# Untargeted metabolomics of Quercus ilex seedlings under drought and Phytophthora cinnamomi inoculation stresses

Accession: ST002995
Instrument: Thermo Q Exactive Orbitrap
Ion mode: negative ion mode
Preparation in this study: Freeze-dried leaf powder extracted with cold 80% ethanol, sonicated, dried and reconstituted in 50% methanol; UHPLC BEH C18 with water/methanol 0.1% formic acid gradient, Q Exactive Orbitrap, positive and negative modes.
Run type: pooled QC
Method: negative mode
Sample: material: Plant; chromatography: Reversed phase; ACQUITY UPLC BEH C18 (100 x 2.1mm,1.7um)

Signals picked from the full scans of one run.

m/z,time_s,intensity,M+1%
325.1836,794,5.9e6,21
170.8329,794,3.1e6,-
278.8984,794,2.7e6,-
250.8936,794,1.3e6,-
166.9934,794,2.8e6,-
311.1681,794,2.1e6,21
154.9734,794,2.0e6,-
297.1523,794,1.3e6,19
115.9960,794,1.1e6,-
241.9132,794,7.8e5,-
248.0795,795,2.4e6,29
146.9657,795,2.3e6,-
324.8678,795,8.0e5,-
248.8489,795,5.3e6,8
252.8445,795,1.1e6,-
111.9791,795,9.3e5,-
158.9907,795,7.8e5,-
212.9105,795,7.2e6,-
112.4200,795,5.2e6,-
246.8520,795,4.7e6,-
309.9004,795,2.8e6,-
166.9240,795,1.2e6,-
174.8286,796,7.4e6,-
231.8842,796,5.3e6,-
136.8913,796,4.6e6,-
176.8259,796,3.1e6,-
233.8814,796,1.8e6,-
262.7685,796,1.8e6,-
260.7714,796,1.7e6,-
178.9628,796,1.6e6,-
135.8944,796,1.5e6,-
199.8495,796,1.1e6,-
264.7658,796,1.0e6,-
132.8999,796,8.4e5,-
232.8842,796,7.6e5,-
164.9269,796,4.4e6,-
255.8216,796,1.6e6,-
154.8684,796,1.6e6,-
240.9332,796,1.5e6,-
191.9459,796,1.4e6,-
154.8983,796,1.1e6,-
230.9044,796,1.1e6,-
157.8624,796,1.1e6,-
232.9143,796,1.0e6,-
292.9047,796,8.0e5,-
92.9278,796,7.9e5,-
151.8738,796,7.5e5,-
193.8152,796,5.6e6,-
154.9280,796,5.4e6,-
277.8205,796,4.9e6,-
160.8416,796,4.3e6,-
230.9341,796,3.9e6,-
125.0005,796,3.5e6,-
162.8387,796,3.5e6,-
246.9500,796,3.2e6,-
174.8391,796,2.2e6,-
244.9402,796,2.2e6,-
207.8364,796,2.1e6,-
102.9565,796,2.1e6,-
205.8393,796,2.1e6,-
156.9249,796,1.9e6,-
126.9048,796,1.7e6,-
111.9749,796,1.4e6,-
164.8356,796,1.4e6,-
175.9808,796,1.4e6,-
119.9464,796,1.3e6,-
216.8983,796,1.3e6,-
208.9522,796,1.2e6,-
269.8761,796,1.1e6,-
104.9537,796,9.3e5,-
156.8653,796,9.0e5,-
293.7823,796,8.8e5,-
79.9571,796,8.3e5,-
222.8293,796,8.3e5,-
94.9249,796,8.1e5,-
94.9806,796,7.7e5,-
232.8330,796,7.7e5,-
271.8326,796,7.6e5,-
351.8424,797,3.8e6,-
353.8394,797,2.5e6,-
132.9461,797,2.0e6,-
181.9469,797,2.0e6,-
113.5571,797,1.7e6,-
112.4182,797,1.7e6,-
257.8187,797,1.3e6,-
112.4247,797,7.9e5,-
410.9342,797,7.8e5,-
113.5708,797,7.6e5,-
271.8730,797,7.6e5,-
113.5548,797,5.3e6,-
396.9546,797,2.2e6,-
330.9205,797,8.3e5,-
167.8363,797,7.9e5,-
113.5531,797,3.5e6,-
112.4216,797,3.4e6,-
384.9344,797,2.8e6,-
382.9391,797,2.1e6,-
425.9083,797,8.8e5,-
347.8921,797,8.1e5,-
421.9137,797,8.0e5,-
316.8962,798,7.7e5,-
132.8676,798,3.8e6,-
178.9775,798,1.7e6,-
254.9261,798,8.0e5,-
100.9334,798,6.1e6,-
278.8984,798,2.1e6,-
336.8867,798,1.6e6,-
264.8815,799,8.3e5,-
284.9155,799,2.2e6,-
330.8697,800,9.6e5,-
212.9383,800,1.1e6,-
134.8647,801,6.1e6,-
210.8837,801,1.6e6,-
250.9437,801,1.2e6,-
110.9851,801,1.1e6,-
212.8815,801,1.0e6,-
221.9465,802,6.5e6,-
112.9818,802,2.9e6,-
184.9567,802,1.1e6,-
270.8889,802,1.1e6,-
136.8630,803,2.6e6,-
91.0035,803,6.4e6,-
89.0243,803,8.2e5,-
227.9125,804,1.2e6,-
465.7937,804,7.7e5,33
358.8191,806,8.3e5,-
132.8676,806,7.3e6,-
293.8631,806,3.0e6,-
345.8343,806,1.4e6,-
98.9737,806,1.4e6,-
145.9305,807,1.8e6,-
91.0035,807,7.3e6,-
113.9886,807,6.8e6,-
142.9748,808,4.2e6,-
272.8895,808,9.1e5,-
412.8818,808,1.3e6,-
247.8575,809,3.9e6,-
292.9231,809,3.0e6,-
443.8116,810,1.3e6,-
96.9662,810,9.9e5,-
112.9814,810,2.1e6,-
113.9886,811,7.1e6,-
204.9020,812,5.5e6,-
391.8398,812,8.8e5,-
113.9886,813,7.0e6,-
284.8682,813,7.8e5,-
91.0035,813,7.6e6,-
112.9816,813,2.1e6,-
96.9665,813,9.0e5,-
113.9886,816,6.6e6,-
256.8734,816,9.5e5,-
98.9737,817,1.2e6,-
98.9557,818,8.7e5,-
112.9896,820,2.1e6,-
132.8676,820,3.1e6,-
98.9737,820,1.4e6,-
89.0243,820,1.1e6,-
241.8829,821,9.4e5,-
142.9748,823,3.6e6,-
112.9815,826,2.5e6,3
98.9737,826,1.1e6,-
112.9819,828,2.5e6,-
216.9191,829,1.6e6,-
113.9886,830,6.6e6,-
96.9723,830,1.6e6,-
194.9369,830,1.9e6,-
112.9819,831,3.1e6,-
98.9737,832,1.1e6,-
91.0035,834,7.8e6,-
98.9737,835,1.2e6,-
75.0086,836,7.5e5,-
112.9896,838,2.2e6,-
91.0035,839,8.0e6,-
113.9886,841,6.5e6,1
75.0086,844,8.1e5,-
78.9589,847,8.2e6,-
98.9737,848,1.0e6,-
113.9886,849,6.5e6,-
91.0035,851,7.9e6,-
78.9589,852,8.3e6,-
89.0243,852,1.2e6,-
112.9895,857,1.8e6,-
89.0243,857,1.2e6,-
112.9819,858,2.3e6,-
78.9589,858,7.8e6,-
98.9737,859,9.7e5,-
91.0035,861,7.9e6,-
89.0243,861,1.2e6,5
96.9601,861,7.8e6,-
78.9589,861,7.7e6,-
87.0086,862,8.8e5,-
91.0035,863,8.2e6,-
75.0086,863,7.7e5,-
112.9895,865,2.0e6,-
98.9737,865,9.9e5,-
113.9886,866,6.8e6,-
112.9813,866,2.4e6,-
78.9589,867,7.2e6,-
78.9589,869,7.4e6,-
112.9818,871,2.5e6,-
113.9886,871,6.7e6,1
98.9737,873,9.2e5,-
78.9589,874,7.3e6,-
89.0243,877,1.1e6,-
113.9886,882,7.1e6,1
89.0243,882,1.1e6,-
98.9737,882,8.9e5,-
78.9589,882,6.7e6,-
75.0086,884,7.7e5,-
98.9737,889,8.3e5,-
78.9589,889,6.4e6,-
89.0243,890,1.1e6,-
113.9886,891,6.5e6,-
113.9886,893,6.5e6,-
98.9737,896,7.5e5,-
